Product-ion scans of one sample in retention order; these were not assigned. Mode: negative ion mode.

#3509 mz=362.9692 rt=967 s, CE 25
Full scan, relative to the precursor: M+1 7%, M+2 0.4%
[
{118.992, 14}
{168.989, 42}
{201.071, 2}
{202.079, 100}
{202.101, 12}
{202.107, 4}
{202.114, 4}
{202.887, 3}
{318.980, 44}
{319.983, 4}
]

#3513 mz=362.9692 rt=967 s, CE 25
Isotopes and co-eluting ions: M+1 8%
[
{118.992, 8}
{168.989, 26}
{202.044, 6}
{202.079, 100}
{202.101, 10}
{202.108, 5}
{202.120, 2}
{202.888, 3}
{318.980, 30}
{319.981, 2}
]

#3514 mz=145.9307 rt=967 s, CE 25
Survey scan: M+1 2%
[
{53.048, 33}
{56.902, 27}
{58.921, 30}
{59.014, 33}
{83.050, 57}
{100.933, 88}
{101.060, 100}
{128.844, 30}
]

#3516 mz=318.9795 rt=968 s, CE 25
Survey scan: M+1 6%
[
{118.992, 44}
{168.989, 100}
{169.993, 2}
{202.044, 6}
{202.050, 4}
{202.079, 90}
{202.101, 11}
{202.107, 5}
{202.114, 2}
{318.980, 74}
]

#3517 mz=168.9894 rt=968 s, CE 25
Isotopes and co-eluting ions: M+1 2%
[
{57.359, 3}
{65.166, 3}
{74.574, 3}
{86.113, 3}
{94.588, 4}
{96.442, 3}
{102.769, 3}
{107.801, 4}
{162.410, 4}
{168.989, 100}
]

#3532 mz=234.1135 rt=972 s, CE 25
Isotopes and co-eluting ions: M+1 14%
[
{143.935, 3}
{164.072, 6}
{202.031, 3}
{202.050, 10}
{202.079, 100}
{202.101, 11}
{202.107, 3}
{202.114, 5}
{202.887, 2}
{234.114, 4}
]

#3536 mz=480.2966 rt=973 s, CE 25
[
{116.035, 5}
{148.077, 6}
{180.067, 10}
{202.043, 5}
{202.079, 100}
{202.101, 10}
{267.150, 8}
{436.224, 30}
{437.227, 13}
{480.297, 15}
]

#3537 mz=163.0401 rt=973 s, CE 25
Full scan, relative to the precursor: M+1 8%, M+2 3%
[
{60.059, 8}
{69.001, 10}
{84.928, 9}
{91.055, 100}
{112.840, 10}
{118.992, 34}
{146.087, 11}
{150.938, 18}
{163.040, 13}
]

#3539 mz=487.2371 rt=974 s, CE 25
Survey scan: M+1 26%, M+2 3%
[
{89.052, 1}
{96.960, 6}
{162.188, 1}
{202.079, 100}
{202.101, 10}
{202.108, 5}
{202.120, 2}
{244.958, 1}
]

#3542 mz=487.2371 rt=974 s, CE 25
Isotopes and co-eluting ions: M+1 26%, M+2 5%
[
{96.960, 6}
{113.024, 2}
{201.071, 2}
{202.079, 100}
{202.101, 13}
{202.107, 5}
{202.120, 2}
{202.887, 2}
{487.238, 70}
]

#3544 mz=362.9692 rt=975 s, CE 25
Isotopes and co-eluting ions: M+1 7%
[
{118.992, 14}
{168.989, 45}
{202.038, 3}
{202.043, 3}
{202.079, 100}
{202.101, 10}
{202.108, 6}
{202.889, 2}
{318.980, 45}
{319.984, 2}
]

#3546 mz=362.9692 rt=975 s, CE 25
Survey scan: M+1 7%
[
{118.992, 9}
{168.989, 28}
{201.072, 1}
{202.039, 2}
{202.079, 100}
{202.101, 12}
{202.107, 6}
{202.114, 3}
{318.980, 34}
{319.983, 3}
]

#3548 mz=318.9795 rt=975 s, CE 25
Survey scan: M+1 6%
[
{116.993, 1}
{118.992, 38}
{168.989, 100}
{169.993, 2}
{202.079, 87}
{202.101, 9}
{202.114, 2}
{222.752, 1}
{318.980, 73}
]

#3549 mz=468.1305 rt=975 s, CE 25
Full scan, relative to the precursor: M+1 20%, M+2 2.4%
[
{202.050, 7}
{202.079, 100}
{202.101, 11}
{376.119, 5}
{378.135, 4}
{394.130, 6}
{421.259, 25}
{422.125, 4}
{422.263, 13}
{423.275, 43}
]

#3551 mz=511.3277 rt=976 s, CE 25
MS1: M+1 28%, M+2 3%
[
{202.039, 3}
{202.043, 2}
{202.050, 6}
{202.079, 100}
{202.101, 10}
{202.108, 5}
{202.113, 3}
{202.889, 2}
{467.339, 13}
{468.343, 4}
]

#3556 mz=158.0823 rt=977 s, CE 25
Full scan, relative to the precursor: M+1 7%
[
{69.678, 12}
{83.537, 11}
{116.071, 12}
{122.579, 11}
{137.958, 12}
{142.449, 10}
{158.082, 100}
]

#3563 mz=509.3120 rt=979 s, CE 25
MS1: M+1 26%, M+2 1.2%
[
{171.171, 1}
{202.032, 3}
{202.079, 100}
{202.101, 10}
{202.114, 3}
{509.314, 10}
]

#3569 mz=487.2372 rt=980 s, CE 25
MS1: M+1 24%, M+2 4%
[
{96.960, 3}
{202.045, 2}
{202.050, 4}
{202.079, 43}
{202.101, 5}
{202.114, 1}
{202.118, 1}
{202.888, 1}
{487.237, 100}
]

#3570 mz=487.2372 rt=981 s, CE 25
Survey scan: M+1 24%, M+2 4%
[
{96.960, 10}
{102.862, 1}
{150.936, 2}
{201.072, 1}
{202.044, 4}
{202.050, 8}
{202.079, 100}
{202.101, 9}
{202.114, 3}
{487.237, 87}
]

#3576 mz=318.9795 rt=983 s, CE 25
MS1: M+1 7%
[
{118.992, 33}
{168.989, 78}
{169.993, 4}
{201.071, 1}
{202.079, 100}
{202.101, 10}
{202.107, 6}
{202.114, 2}
{202.889, 1}
{318.980, 56}
]

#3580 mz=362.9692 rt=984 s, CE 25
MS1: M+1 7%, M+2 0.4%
[
{118.992, 14}
{168.989, 41}
{202.044, 4}
{202.050, 5}
{202.079, 100}
{202.101, 10}
{202.107, 5}
{202.120, 2}
{202.889, 3}
{318.980, 35}
]

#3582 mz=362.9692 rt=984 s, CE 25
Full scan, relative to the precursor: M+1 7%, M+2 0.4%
[
{118.992, 8}
{150.937, 2}
{168.989, 31}
{202.039, 2}
{202.043, 2}
{202.079, 100}
{202.101, 12}
{202.107, 6}
{318.980, 31}
{319.983, 3}
]

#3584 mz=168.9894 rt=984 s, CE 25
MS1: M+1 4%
[
{52.003, 3}
{52.432, 3}
{55.846, 3}
{71.456, 3}
{72.308, 3}
{82.393, 3}
{97.227, 3}
{149.453, 3}
{168.989, 100}
]

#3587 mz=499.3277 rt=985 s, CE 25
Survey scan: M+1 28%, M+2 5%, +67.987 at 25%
[
{152.072, 1}
{202.050, 6}
{202.079, 100}
{202.101, 10}
{202.108, 5}
{202.888, 2}
{213.999, 1}
]

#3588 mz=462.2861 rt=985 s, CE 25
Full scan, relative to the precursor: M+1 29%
[
{74.024, 3}
{201.072, 2}
{202.079, 100}
{202.101, 11}
{202.108, 5}
{202.126, 1}
{202.888, 3}
{207.996, 1}
{418.974, 1}
{462.286, 31}
]

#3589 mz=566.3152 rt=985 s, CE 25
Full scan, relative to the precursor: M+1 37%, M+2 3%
[
{120.012, 16}
{150.936, 2}
{150.944, 1}
{202.050, 7}
{202.079, 100}
{202.101, 9}
{202.107, 4}
{202.889, 4}
{445.297, 8}
{566.317, 16}
]

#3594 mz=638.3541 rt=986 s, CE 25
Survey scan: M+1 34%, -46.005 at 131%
[
{202.079, 100}
{202.101, 10}
{202.107, 4}
{202.114, 2}
{202.887, 1}
{395.434, 1}
]

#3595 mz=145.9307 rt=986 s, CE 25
[
{67.047, 34}
{79.886, 33}
{83.050, 62}
{100.933, 70}
{101.061, 100}
]

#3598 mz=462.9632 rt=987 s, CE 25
[
{74.024, 2}
{163.040, 3}
{201.071, 1}
{202.079, 100}
{202.101, 11}
{202.107, 5}
{202.887, 2}
{348.240, 1}
{418.974, 2}
]

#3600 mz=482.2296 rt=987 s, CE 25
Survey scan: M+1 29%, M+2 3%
[
{148.077, 4}
{180.067, 6}
{202.079, 100}
{202.101, 12}
{202.107, 4}
{202.114, 4}
{257.166, 4}
{313.156, 6}
{357.146, 5}
{482.230, 32}
]

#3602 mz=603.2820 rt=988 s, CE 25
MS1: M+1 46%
[
{201.071, 2}
{202.043, 6}
{202.079, 100}
{202.101, 10}
{202.107, 4}
{202.120, 2}
{257.130, 3}
{301.120, 11}
{303.135, 3}
{603.284, 6}
]

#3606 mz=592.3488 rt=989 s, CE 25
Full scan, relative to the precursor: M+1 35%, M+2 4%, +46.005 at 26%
[
{202.079, 100}
{202.101, 12}
{202.107, 4}
{202.114, 3}
{389.270, 3}
{486.403, 1}
{592.349, 35}
]

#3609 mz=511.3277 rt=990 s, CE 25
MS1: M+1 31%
[
{159.029, 1}
{202.050, 8}
{202.079, 100}
{202.101, 9}
{202.107, 4}
{202.114, 3}
{202.126, 1}
{202.887, 3}
{465.323, 3}
{511.329, 17}
]

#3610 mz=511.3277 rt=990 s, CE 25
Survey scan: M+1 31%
[
{150.937, 1}
{201.071, 2}
{202.050, 10}
{202.079, 100}
{202.101, 10}
{202.114, 4}
{202.889, 2}
{465.324, 2}
{467.339, 15}
{511.329, 4}
]

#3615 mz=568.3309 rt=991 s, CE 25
[
{120.012, 4}
{202.044, 7}
{202.050, 6}
{202.079, 100}
{202.101, 9}
{202.107, 6}
{202.120, 2}
{202.886, 3}
{447.313, 3}
{568.332, 9}
]

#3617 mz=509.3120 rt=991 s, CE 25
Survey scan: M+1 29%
[
{201.071, 1}
{202.044, 4}
{202.050, 8}
{202.079, 100}
{202.101, 10}
{202.120, 2}
{202.887, 2}
{305.982, 1}
{463.310, 3}
{509.313, 16}
]

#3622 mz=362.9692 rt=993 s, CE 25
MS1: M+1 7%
[
{118.992, 14}
{168.989, 47}
{169.993, 2}
{201.071, 1}
{202.079, 100}
{202.101, 11}
{202.107, 5}
{202.114, 3}
{318.980, 48}
{319.983, 3}
]

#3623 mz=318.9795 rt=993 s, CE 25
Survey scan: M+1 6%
[
{118.992, 38}
{168.989, 100}
{169.993, 1}
{202.079, 83}
{202.101, 9}
{202.107, 4}
{202.114, 4}
{202.888, 2}
{318.980, 76}
]

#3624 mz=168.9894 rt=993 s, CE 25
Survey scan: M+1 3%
[
{62.011, 2}
{66.956, 3}
{150.939, 5}
{150.971, 3}
{168.989, 100}
]

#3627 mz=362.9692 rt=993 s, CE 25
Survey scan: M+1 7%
[
{118.992, 10}
{150.937, 2}
{168.989, 30}
{202.044, 4}
{202.050, 6}
{202.079, 100}
{202.101, 9}
{202.108, 5}
{202.887, 2}
{318.980, 24}
]

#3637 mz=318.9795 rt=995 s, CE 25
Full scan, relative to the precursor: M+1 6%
[
{118.992, 31}
{168.989, 78}
{169.992, 4}
{202.039, 3}
{202.079, 100}
{202.101, 11}
{202.107, 6}
{202.114, 3}
{202.888, 3}
{318.980, 57}
]

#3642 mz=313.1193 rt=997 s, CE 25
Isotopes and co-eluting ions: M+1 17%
[
{202.038, 3}
{202.079, 100}
{202.101, 11}
{202.108, 5}
{202.889, 3}
{241.134, 2}
{251.120, 2}
{269.130, 2}
{285.125, 4}
{313.120, 16}
]

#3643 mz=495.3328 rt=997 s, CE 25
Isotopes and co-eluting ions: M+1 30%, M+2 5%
[
{150.939, 2}
{201.071, 1}
{202.043, 5}
{202.079, 100}
{202.101, 10}
{202.107, 5}
{495.335, 1}
]

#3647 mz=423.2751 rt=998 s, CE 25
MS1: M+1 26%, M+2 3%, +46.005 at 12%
[
{151.931, 1}
{152.093, 1}
{202.079, 65}
{202.101, 7}
{202.107, 4}
{202.114, 2}
{202.120, 1}
{202.888, 2}
{273.844, 1}
{423.276, 100}
]

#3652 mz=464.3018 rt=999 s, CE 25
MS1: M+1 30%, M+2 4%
[
{74.024, 1}
{150.934, 1}
{163.040, 1}
{202.044, 6}
{202.079, 100}
{202.101, 9}
{202.108, 5}
{419.244, 2}
{420.193, 1}
{464.303, 19}
]

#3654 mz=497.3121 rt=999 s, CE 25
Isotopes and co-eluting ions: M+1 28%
[
{202.044, 7}
{202.079, 100}
{202.101, 10}
{202.107, 5}
{202.126, 2}
{202.888, 1}
{363.255, 3}
{451.307, 9}
{452.311, 1}
{497.313, 22}
]

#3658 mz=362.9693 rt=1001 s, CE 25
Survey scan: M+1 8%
[
{118.992, 16}
{168.989, 47}
{202.032, 3}
{202.050, 9}
{202.079, 100}
{202.101, 9}
{202.108, 3}
{202.114, 3}
{318.980, 49}
{319.982, 2}
]

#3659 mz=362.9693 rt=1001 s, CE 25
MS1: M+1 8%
[
{118.992, 9}
{168.989, 32}
{202.050, 7}
{202.079, 100}
{202.101, 12}
{202.107, 5}
{202.114, 2}
{202.889, 3}
{318.980, 28}
{319.983, 3}
]

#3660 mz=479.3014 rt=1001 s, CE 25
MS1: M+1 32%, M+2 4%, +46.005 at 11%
[
{89.024, 1}
{150.942, 1}
{150.950, 1}
{202.044, 5}
{202.079, 100}
{202.101, 11}
{202.107, 5}
{202.120, 2}
{202.888, 4}
{479.303, 12}
]

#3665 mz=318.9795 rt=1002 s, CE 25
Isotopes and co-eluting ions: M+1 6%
[
{118.992, 37}
{119.996, 2}
{168.989, 84}
{169.993, 4}
{202.038, 3}
{202.079, 100}
{202.101, 10}
{202.108, 5}
{202.886, 4}
{318.980, 55}
]

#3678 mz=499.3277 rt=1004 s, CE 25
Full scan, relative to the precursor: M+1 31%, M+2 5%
[
{152.072, 2}
{201.971, 1}
{202.038, 3}
{202.043, 3}
{202.079, 100}
{202.101, 11}
{202.108, 4}
{202.113, 2}
{202.889, 2}
{454.326, 2}
]

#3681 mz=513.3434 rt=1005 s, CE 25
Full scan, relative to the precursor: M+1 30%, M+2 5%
[
{202.025, 2}
{202.043, 5}
{202.079, 100}
{202.101, 10}
{202.108, 6}
{202.126, 2}
{467.339, 24}
{468.342, 25}
{469.347, 3}
{513.346, 4}
]

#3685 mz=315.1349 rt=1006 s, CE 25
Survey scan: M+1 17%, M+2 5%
[
{202.045, 3}
{202.050, 9}
{202.079, 100}
{202.101, 11}
{202.115, 2}
{202.888, 3}
{215.119, 2}
{253.135, 3}
{287.141, 5}
{315.135, 21}
]

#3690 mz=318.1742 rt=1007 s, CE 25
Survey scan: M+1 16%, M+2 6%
[
{118.992, 40}
{120.012, 15}
{168.989, 100}
{202.038, 3}
{202.079, 95}
{202.101, 11}
{202.107, 5}
{202.114, 3}
{202.888, 4}
{231.142, 3}
]

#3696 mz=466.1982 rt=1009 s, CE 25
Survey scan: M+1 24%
[
{202.079, 100}
{202.101, 10}
{202.108, 5}
{255.150, 7}
{350.188, 3}
{378.219, 5}
{421.261, 4}
{422.209, 14}
{423.212, 2}
{466.200, 18}
]

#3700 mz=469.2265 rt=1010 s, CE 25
[
{202.044, 5}
{202.079, 100}
{202.101, 11}
{202.107, 6}
{202.120, 2}
{376.120, 2}
{394.130, 3}
{423.275, 88}
{424.279, 11}
{469.227, 18}
]

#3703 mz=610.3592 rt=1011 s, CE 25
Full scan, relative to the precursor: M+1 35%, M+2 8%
[
{202.038, 1}
{202.043, 1}
{202.079, 35}
{202.101, 3}
{202.108, 2}
{202.113, 1}
{202.887, 1}
{610.359, 100}
]

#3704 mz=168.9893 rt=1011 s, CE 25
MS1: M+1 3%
[
{73.010, 2}
{92.100, 3}
{94.865, 2}
{107.029, 2}
{150.934, 3}
{150.940, 3}
{168.989, 100}
]

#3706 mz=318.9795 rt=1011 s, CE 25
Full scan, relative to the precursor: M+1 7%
[
{118.992, 41}
{120.012, 8}
{168.989, 100}
{169.992, 2}
{202.079, 70}
{202.101, 8}
{202.108, 4}
{202.888, 2}
{231.142, 2}
{318.980, 71}
]

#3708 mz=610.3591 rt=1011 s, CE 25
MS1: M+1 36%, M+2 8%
[
{150.939, 2}
{150.963, 1}
{201.071, 1}
{202.050, 9}
{202.079, 100}
{202.101, 10}
{202.114, 4}
]

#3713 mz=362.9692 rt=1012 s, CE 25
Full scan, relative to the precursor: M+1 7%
[
{118.992, 13}
{168.989, 50}
{201.072, 1}
{202.079, 100}
{202.101, 12}
{202.108, 4}
{202.114, 5}
{202.888, 4}
{318.980, 48}
{319.983, 3}
]

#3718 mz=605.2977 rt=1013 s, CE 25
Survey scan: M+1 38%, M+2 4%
[
{136.077, 4}
{202.079, 100}
{202.101, 12}
{202.107, 5}
{259.145, 11}
{271.145, 9}
{303.135, 56}
{304.138, 5}
{305.152, 2}
{315.134, 3}
]

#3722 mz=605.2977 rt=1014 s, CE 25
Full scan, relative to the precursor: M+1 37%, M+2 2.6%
[
{136.077, 4}
{202.044, 6}
{202.079, 100}
{202.101, 12}
{202.107, 6}
{259.145, 7}
{271.146, 5}
{303.135, 31}
{304.138, 11}
{605.299, 14}
]

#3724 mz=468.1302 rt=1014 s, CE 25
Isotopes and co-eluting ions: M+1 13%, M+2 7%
[
{202.045, 4}
{202.050, 8}
{202.079, 100}
{202.101, 10}
{202.107, 4}
{378.135, 5}
{394.130, 16}
{421.260, 6}
{422.263, 4}
{440.136, 11}
]

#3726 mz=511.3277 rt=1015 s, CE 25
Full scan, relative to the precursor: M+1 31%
[
{171.013, 1}
{193.217, 1}
{202.079, 100}
{202.101, 9}
{202.108, 5}
{465.323, 3}
{470.894, 1}
{511.329, 10}
]

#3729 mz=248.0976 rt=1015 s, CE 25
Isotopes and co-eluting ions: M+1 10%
[
{179.027, 4}
{180.035, 5}
{202.039, 3}
{202.043, 2}
{202.050, 7}
{202.079, 100}
{202.101, 11}
{202.107, 4}
{202.113, 4}
{248.098, 11}
]

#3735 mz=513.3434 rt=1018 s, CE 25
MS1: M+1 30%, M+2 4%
[
{202.051, 6}
{202.079, 100}
{202.101, 10}
{202.108, 4}
{202.196, 1}
{202.888, 3}
{371.742, 1}
{418.736, 1}
{467.340, 2}
{513.345, 2}
]

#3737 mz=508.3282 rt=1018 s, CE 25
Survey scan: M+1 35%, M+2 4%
[
{202.050, 6}
{202.079, 100}
{202.101, 10}
{202.108, 4}
{202.113, 2}
{202.120, 1}
{202.887, 2}
{464.302, 5}
{465.306, 2}
{508.330, 16}
]

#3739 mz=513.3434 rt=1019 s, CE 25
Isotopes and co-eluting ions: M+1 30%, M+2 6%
[
{201.071, 2}
{202.050, 8}
{202.079, 100}
{202.101, 11}
{202.108, 3}
{202.114, 3}
{202.889, 3}
{467.338, 2}
{468.343, 2}
{513.345, 11}
]

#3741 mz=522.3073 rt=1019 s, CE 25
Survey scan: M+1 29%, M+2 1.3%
[
{115.003, 2}
{202.026, 2}
{202.045, 4}
{202.050, 8}
{202.079, 91}
{202.101, 9}
{406.296, 3}
{407.280, 8}
{478.318, 4}
{522.307, 100}
]

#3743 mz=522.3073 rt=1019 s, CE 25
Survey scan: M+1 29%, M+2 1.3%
[
{202.038, 3}
{202.079, 100}
{202.101, 12}
{202.108, 4}
{202.113, 4}
{202.889, 1}
{407.279, 2}
{437.311, 2}
{479.319, 1}
{522.308, 33}
]

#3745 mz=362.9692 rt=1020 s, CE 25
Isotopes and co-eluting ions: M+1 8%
[
{118.992, 16}
{168.989, 60}
{202.079, 100}
{202.101, 12}
{202.108, 5}
{202.113, 2}
{202.152, 1}
{318.980, 67}
{319.002, 2}
{319.983, 5}
]

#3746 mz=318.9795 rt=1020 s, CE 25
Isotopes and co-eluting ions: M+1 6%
[
{118.992, 41}
{168.989, 100}
{169.993, 2}
{202.043, 3}
{202.079, 69}
{202.101, 9}
{202.107, 5}
{202.126, 1}
{202.887, 2}
{318.980, 78}
]

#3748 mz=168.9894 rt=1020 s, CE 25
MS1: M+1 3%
[
{53.772, 2}
{60.449, 2}
{63.157, 2}
{63.308, 3}
{93.082, 3}
{99.801, 2}
{118.293, 3}
{128.692, 3}
{159.596, 3}
{168.989, 100}
]

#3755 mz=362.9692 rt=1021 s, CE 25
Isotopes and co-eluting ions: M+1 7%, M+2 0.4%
[
{118.992, 13}
{168.989, 41}
{201.072, 2}
{202.079, 100}
{202.101, 11}
{202.107, 5}
{202.114, 3}
{202.888, 2}
{318.980, 33}
{319.983, 3}
]

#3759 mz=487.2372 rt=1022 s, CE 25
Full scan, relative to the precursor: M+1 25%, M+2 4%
[
{96.960, 4}
{134.873, 1}
{202.050, 8}
{202.079, 100}
{202.101, 10}
{202.114, 3}
{202.887, 3}
{401.151, 1}
]

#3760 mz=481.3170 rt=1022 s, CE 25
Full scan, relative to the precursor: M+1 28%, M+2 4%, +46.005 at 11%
[
{89.024, 2}
{150.939, 2}
{202.038, 4}
{202.050, 8}
{202.079, 100}
{202.101, 9}
{202.108, 4}
{202.114, 4}
{202.889, 3}
{481.318, 11}
]

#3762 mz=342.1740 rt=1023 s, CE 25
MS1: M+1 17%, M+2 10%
[
{120.012, 16}
{177.165, 4}
{202.039, 3}
{202.050, 6}
{202.079, 100}
{202.101, 8}
{202.107, 5}
{202.889, 3}
{252.004, 5}
{295.994, 2}
]

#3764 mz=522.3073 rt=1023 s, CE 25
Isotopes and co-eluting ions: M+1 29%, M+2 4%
[
{150.937, 2}
{202.050, 9}
{202.079, 100}
{202.101, 9}
{202.108, 3}
{202.114, 3}
{202.889, 5}
{437.274, 1}
{437.310, 7}
{438.314, 1}
]

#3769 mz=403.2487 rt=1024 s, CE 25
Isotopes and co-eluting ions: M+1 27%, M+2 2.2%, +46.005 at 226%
[
{150.937, 2}
{151.147, 1}
{202.044, 4}
{202.050, 7}
{202.079, 100}
{202.101, 10}
{202.114, 2}
{202.119, 2}
{202.887, 4}
{403.250, 28}
]

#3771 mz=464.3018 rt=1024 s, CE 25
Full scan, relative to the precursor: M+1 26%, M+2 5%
[
{74.024, 4}
{202.045, 6}
{202.050, 8}
{202.079, 100}
{202.101, 10}
{202.107, 4}
{202.115, 2}
{202.118, 2}
{202.887, 4}
{464.302, 81}
]

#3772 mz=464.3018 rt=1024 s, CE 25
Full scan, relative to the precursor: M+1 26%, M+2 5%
[
{74.024, 3}
{201.071, 2}
{202.050, 10}
{202.079, 100}
{202.101, 10}
{202.108, 3}
{202.114, 2}
{202.890, 3}
{422.208, 1}
{464.302, 29}
]

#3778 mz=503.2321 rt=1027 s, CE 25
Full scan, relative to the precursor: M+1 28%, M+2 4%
[
{201.071, 2}
{202.050, 8}
{202.079, 100}
{202.101, 8}
{202.114, 2}
{202.126, 1}
{202.888, 3}
{445.917, 1}
{503.232, 90}
]

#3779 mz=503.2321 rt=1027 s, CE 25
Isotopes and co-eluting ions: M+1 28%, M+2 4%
[
{150.936, 1}
{150.942, 1}
{201.070, 2}
{202.050, 8}
{202.079, 100}
{202.101, 9}
{202.108, 3}
{202.114, 4}
{202.888, 4}
{503.232, 35}
]

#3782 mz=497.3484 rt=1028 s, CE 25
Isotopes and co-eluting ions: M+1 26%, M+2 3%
[
{202.079, 100}
{202.101, 10}
{202.107, 5}
{202.114, 3}
{202.888, 3}
{497.350, 3}
]

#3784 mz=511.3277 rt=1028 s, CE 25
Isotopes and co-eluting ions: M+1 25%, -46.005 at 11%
[
{201.072, 2}
{201.955, 1}
{202.050, 10}
{202.079, 100}
{202.101, 10}
{202.114, 3}
{202.888, 2}
{465.323, 9}
{466.325, 2}
{511.329, 16}
]

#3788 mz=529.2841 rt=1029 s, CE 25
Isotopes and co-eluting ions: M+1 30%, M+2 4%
[
{150.936, 2}
{201.071, 2}
{202.079, 100}
{202.101, 9}
{202.108, 5}
{202.113, 3}
{202.889, 2}
{416.703, 1}
{529.285, 18}
]

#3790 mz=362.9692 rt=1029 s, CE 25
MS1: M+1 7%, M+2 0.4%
[
{118.992, 19}
{168.989, 55}
{202.079, 100}
{202.096, 13}
{202.101, 12}
{202.107, 6}
{202.113, 2}
{318.980, 62}
{319.002, 2}
{319.983, 3}
]

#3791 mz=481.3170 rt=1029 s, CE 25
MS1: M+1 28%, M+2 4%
[
{201.071, 1}
{202.043, 5}
{202.079, 100}
{202.101, 10}
{202.108, 4}
{202.113, 2}
{202.127, 1}
{255.151, 2}
{388.109, 1}
{481.319, 7}
]

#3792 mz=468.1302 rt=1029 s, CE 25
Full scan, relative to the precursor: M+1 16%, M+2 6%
[
{202.050, 10}
{202.079, 100}
{202.101, 10}
{202.114, 3}
{291.018, 3}
{376.120, 11}
{378.135, 6}
{394.130, 14}
{422.126, 6}
{440.136, 7}
]

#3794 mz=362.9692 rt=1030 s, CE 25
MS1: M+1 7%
[
{118.992, 11}
{168.989, 38}
{202.050, 6}
{202.079, 100}
{202.101, 11}
{202.107, 5}
{202.114, 4}
{202.887, 2}
{318.980, 39}
{319.983, 4}
]

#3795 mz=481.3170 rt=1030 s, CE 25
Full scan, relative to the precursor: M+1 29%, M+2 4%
[
{150.935, 1}
{150.941, 1}
{201.071, 1}
{202.050, 8}
{202.079, 100}
{202.101, 9}
{202.114, 3}
{202.888, 3}
{481.317, 2}
]

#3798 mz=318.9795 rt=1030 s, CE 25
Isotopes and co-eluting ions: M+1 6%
[
{118.992, 35}
{119.996, 1}
{141.152, 1}
{168.989, 87}
{169.993, 5}
{202.038, 3}
{202.079, 100}
{202.101, 11}
{202.107, 6}
{318.980, 61}
]

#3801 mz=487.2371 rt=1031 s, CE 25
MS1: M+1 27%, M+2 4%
[
{96.960, 11}
{202.050, 7}
{202.079, 100}
{202.101, 9}
{202.115, 3}
{202.126, 1}
{202.888, 2}
{211.996, 1}
{305.673, 1}
]

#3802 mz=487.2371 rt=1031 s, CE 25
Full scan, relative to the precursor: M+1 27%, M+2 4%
[
{96.960, 9}
{150.937, 2}
{202.050, 9}
{202.079, 100}
{202.101, 10}
{202.107, 3}
{202.114, 3}
{202.196, 1}
{430.101, 1}
{487.237, 45}
]

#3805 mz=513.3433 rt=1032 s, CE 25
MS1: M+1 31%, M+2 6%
[
{201.071, 2}
{202.032, 2}
{202.043, 6}
{202.079, 100}
{202.101, 9}
{202.108, 4}
{202.887, 1}
{467.337, 11}
{468.341, 2}
{513.343, 29}
]

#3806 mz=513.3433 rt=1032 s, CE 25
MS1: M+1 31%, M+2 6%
[
{150.937, 1}
{202.044, 7}
{202.079, 100}
{202.101, 9}
{202.108, 6}
{202.888, 3}
{467.338, 3}
{468.343, 2}
{513.345, 10}
]

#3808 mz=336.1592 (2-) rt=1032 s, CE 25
[
{96.960, 2}
{173.549, 2}
{201.275, 2}
{202.043, 6}
{202.050, 7}
{202.079, 100}
{202.101, 11}
{202.107, 4}
{336.159, 35}
{497.294, 3}
]

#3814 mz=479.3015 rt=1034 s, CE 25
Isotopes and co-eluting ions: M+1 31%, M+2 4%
[
{150.942, 1}
{201.071, 2}
{201.968, 1}
{202.050, 6}
{202.079, 100}
{202.101, 10}
{202.108, 4}
{202.113, 2}
{202.887, 2}
{479.303, 8}
]

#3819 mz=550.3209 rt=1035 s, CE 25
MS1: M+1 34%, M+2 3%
[
{120.012, 100}
{202.043, 3}
{202.050, 5}
{202.079, 76}
{202.101, 8}
{202.107, 3}
{429.301, 19}
{430.304, 3}
{463.289, 2}
{550.321, 41}
]

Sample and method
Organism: Homo sapiens
Acquired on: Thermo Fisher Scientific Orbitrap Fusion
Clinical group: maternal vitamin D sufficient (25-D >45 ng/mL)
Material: infant stool
Extract: methanol
Sample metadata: chromatography: Reversed phase; Phenomenex Luna C18 (100 mm x 1 mm, 3-micron, 100 angstrom Pore); sample source: Infant Stool MS Ionization; vitamin d status: High
Project: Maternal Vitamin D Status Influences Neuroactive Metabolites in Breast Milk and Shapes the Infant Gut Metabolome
